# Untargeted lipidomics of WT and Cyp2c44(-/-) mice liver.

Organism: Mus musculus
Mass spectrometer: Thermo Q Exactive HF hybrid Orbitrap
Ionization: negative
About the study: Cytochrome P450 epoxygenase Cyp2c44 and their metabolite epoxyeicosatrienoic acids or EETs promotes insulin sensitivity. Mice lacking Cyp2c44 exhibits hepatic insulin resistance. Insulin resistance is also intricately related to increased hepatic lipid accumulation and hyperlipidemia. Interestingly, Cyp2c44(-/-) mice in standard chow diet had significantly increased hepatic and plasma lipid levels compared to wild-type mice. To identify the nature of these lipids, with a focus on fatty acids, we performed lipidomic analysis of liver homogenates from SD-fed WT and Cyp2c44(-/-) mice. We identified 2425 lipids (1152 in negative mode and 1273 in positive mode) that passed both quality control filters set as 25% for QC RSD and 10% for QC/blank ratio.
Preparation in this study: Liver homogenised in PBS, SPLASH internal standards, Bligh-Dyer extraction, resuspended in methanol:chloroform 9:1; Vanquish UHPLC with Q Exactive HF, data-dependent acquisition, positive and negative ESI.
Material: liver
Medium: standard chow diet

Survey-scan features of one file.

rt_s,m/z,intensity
81,384.9593,1.2e5
81,200.1198,1.1e5
81,422.9555,1.1e5
81,232.0592,1.1e5
82,203.0189,1.1e6
82,312.0960,2.1e5
82,227.0549,1.6e5
82,225.0619,1.2e5
88,217.1083,1.2e6
88,255.0877,1.1e6
88,357.1200,1.1e6
88,243.0876,1.0e6
88,301.0937,9.8e5
88,231.0876,9.7e5
88,337.0704,8.9e5
88,331.1045,7.9e5
88,212.9796,7.5e5
88,263.1138,7.5e5
88,291.1091,7.4e5
88,213.0773,6.6e5
88,247.0825,6.6e5
88,289.0935,6.6e5
88,287.0778,5.8e5
88,319.1046,5.7e5
88,229.0719,5.3e5
88,275.0775,4.2e5
88,363.1309,3.7e5
88,209.0822,3.5e5
88,415.1249,3.4e5
88,405.1419,3.0e5
88,231.0511,2.9e5
88,339.0671,2.8e5
89,385.1513,1.4e6
89,371.1355,1.4e6
89,377.1467,1.4e6
89,433.2448,1.3e6
89,287.1505,1.3e6
89,303.1457,1.3e6
89,349.1516,1.3e6
89,331.1771,1.3e6
89,305.1250,1.3e6
89,355.1410,1.3e6
89,449.2043,1.2e6
89,459.1880,1.2e6
89,253.1084,1.2e6
89,285.0985,1.2e6
89,343.1769,1.2e6
89,345.1200,1.2e6
89,445.2451,1.1e6
89,491.2146,1.1e6
89,269.1033,1.1e6
89,445.1722,1.1e6
89,401.1461,1.1e6
89,341.1250,1.1e6
89,297.0989,1.1e6
89,431.1567,1.1e6
89,243.1239,1.0e6
89,223.0979,1.0e6
89,369.1562,9.7e5
89,305.1613,9.7e5
89,233.1033,9.7e5
89,393.1787,9.6e5
89,387.1304,9.6e5
89,349.1874,9.6e5
89,469.2078,9.3e5
89,339.1458,9.2e5
89,471.1871,8.8e5
89,275.1503,8.8e5
89,529.2291,8.4e5
89,419.1578,8.2e5
89,225.0771,8.2e5
89,463.2561,8.1e5
89,255.1240,8.1e5
89,295.1195,8.0e5
89,241.0723,8.0e5
89,371.0969,8.0e5
89,389.2192,8.0e5
89,231.1240,7.9e5
89,327.1096,7.8e5
89,271.0826,7.7e5
89,427.1614,7.6e5
89,333.1927,7.6e5
89,443.1559,7.2e5
89,429.1398,6.9e5
89,457.1719,6.8e5
89,291.0646,6.8e5
89,313.1666,6.5e5
89,393.2142,6.4e5
89,259.1552,6.4e5
89,371.2082,6.4e5
89,379.1983,6.4e5
89,385.1134,6.1e5
89,417.1423,6.0e5
89,313.0941,6.0e5
89,343.1041,6.0e5
89,383.1354,5.9e5
89,373.1147,5.9e5
89,535.2406,5.8e5
89,335.1720,5.8e5
89,319.1767,5.8e5
